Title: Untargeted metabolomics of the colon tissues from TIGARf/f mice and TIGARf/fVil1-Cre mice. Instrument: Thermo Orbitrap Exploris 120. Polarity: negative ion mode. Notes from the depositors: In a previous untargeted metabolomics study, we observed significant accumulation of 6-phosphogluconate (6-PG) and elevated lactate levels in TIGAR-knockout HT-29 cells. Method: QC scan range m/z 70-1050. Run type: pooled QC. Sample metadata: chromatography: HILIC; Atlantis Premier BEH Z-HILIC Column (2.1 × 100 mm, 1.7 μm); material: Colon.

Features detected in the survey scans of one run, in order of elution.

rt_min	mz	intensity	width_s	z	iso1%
0.50	315.2540	3.0e4	5	-	-
0.50	316.9210	2.6e4	4	-	-
0.50	240.9246	2.4e4	3	-	-
0.50	136.8629	2.3e4	6	-	-
0.50	238.0718	2.3e4	4	-	-
0.50	226.0068	1.1e5	2	-	-
0.50	227.0045	7.7e4	2	-	-
0.50	283.9530	3.1e4	3	-	-
0.50	381.0085	2.5e4	3	-	-
0.51	93.0094	7.4e4	3	-	-
0.51	227.1651	5.6e4	4	-	-
0.51	102.0098	4.7e4	3	-	-
0.51	186.0077	3.7e4	4	-	-
0.51	305.1760	3.1e4	3	-	-
0.51	99.0087	2.7e4	10	-	-
0.52	885.5485	5.4e4	5	1	54
0.52	313.2384	5.4e4	5	-	-
0.52	608.3930	5.3e4	6	-	-
0.52	610.4076	4.8e4	3	-	-
0.52	596.3931	3.9e4	7	-	-
0.52	178.9783	3.0e4	8	-	-
0.52	452.9832	2.8e4	4	-	-
0.52	506.2879	2.8e4	4	-	-
0.53	457.3322	1.1e5	6	1	32
0.53	150.9888	7.8e4	2	-	-
0.53	528.2729	7.6e4	6	-	-
0.53	566.3653	5.0e4	8	-	-
0.53	409.1097	3.6e4	8	-	-
0.53	255.1603	3.0e4	2	-	-
0.53	243.1966	2.4e4	3	-	-
0.54	157.1234	2.0e5	4	1	11
0.54	585.3525	1.9e5	7	1	26
0.54	473.3269	4.7e4	6	-	-
0.54	604.3606	4.1e4	8	-	-
0.54	519.2700	3.7e4	9	-	-
0.54	239.1652	3.5e4	5	-	-
0.54	857.5179	3.4e4	9	-	-
0.54	749.3564	2.9e4	9	-	-
0.54	135.8948	2.4e4	6	-	-
0.54	309.1719	2.3e4	21	-	-
0.54	265.1444	1.6e5	3	-	-
0.54	169.9927	8.1e4	77	-	-
0.54	333.2071	6.2e4	3	-	-
0.54	746.3829	5.0e4	6	-	-
0.54	414.2130	4.6e4	2	-	-
0.54	238.9127	3.4e4	40	-	-
0.54	190.9859	3.2e4	8	-	-
0.54	326.1875	3.1e4	7	-	-
0.55	664.3805	1.5e5	7	1	35
0.55	285.2072	1.0e5	4	1	21
0.55	236.9921	8.3e4	52	-	-
0.55	351.2172	6.0e4	3	-	-
0.55	250.9759	3.1e4	10	-	-
0.56	568.3622	1.6e5	6	1	36
0.56	213.1496	1.2e5	4	-	-
0.56	491.2387	8.9e4	9	1	32
0.56	506.3251	7.2e4	5	1	34
0.56	563.3462	5.9e4	5	-	-
0.56	583.3355	4.9e4	5	-	-
0.56	581.3207	3.7e4	7	-	-
0.56	883.5320	3.3e4	5	-	-
0.56	694.3075	2.8e4	9	-	-
0.56	219.1753	2.5e4	4	-	-
0.56	349.2414	2.4e4	5	-	-
0.57	565.3624	2.0e5	7	-	-
0.57	602.3462	7.7e4	6	1	37
0.57	113.0550	5.3e4	23	-	-
0.57	96.0091	4.9e4	93	-	-
0.57	662.3646	4.8e4	5	-	-
0.57	696.3579	4.3e4	6	-	-
0.57	234.9814	4.1e4	5	-	-
0.57	667.3551	4.0e4	6	-	-
0.57	409.2356	3.4e4	4	-	-
0.57	269.1394	2.9e4	18	-	-
0.57	606.3774	2.9e4	7	-	-
0.57	806.3029	2.8e4	8	-	-
0.57	389.2691	1.0e5	7	-	-
0.57	530.3020	9.7e4	8	-	-
0.57	639.3243	7.4e4	8	1	44
0.57	464.3143	6.4e4	9	-	-
0.57	504.3091	5.7e4	6	1	39
0.57	721.3256	5.7e4	11	1	59
0.57	858.5221	4.0e4	6	-	-
0.57	561.3310	3.8e4	8	-	-
0.57	214.1448	3.0e4	5	-	-
0.57	225.1496	2.8e4	8	-	-
0.58	143.1078	1.5e5	7	-	-
0.58	540.3304	1.4e5	8	1	37
0.58	718.3521	1.1e5	9	1	40
0.58	552.3304	1.1e5	10	-	-
0.58	514.3248	9.9e4	4	1	26
0.58	225.9271	5.3e4	24	-	-
0.58	540.3669	4.8e4	9	-	-
0.58	800.3544	4.7e4	7	1	42
0.58	483.2725	4.5e4	9	-	-
0.58	210.1580	4.4e4	4	-	-
0.58	803.3283	4.3e4	9	-	-
0.58	532.2990	4.0e4	3	-	-
0.58	517.2548	3.3e4	8	-	-
0.58	494.2131	3.2e4	9	-	-
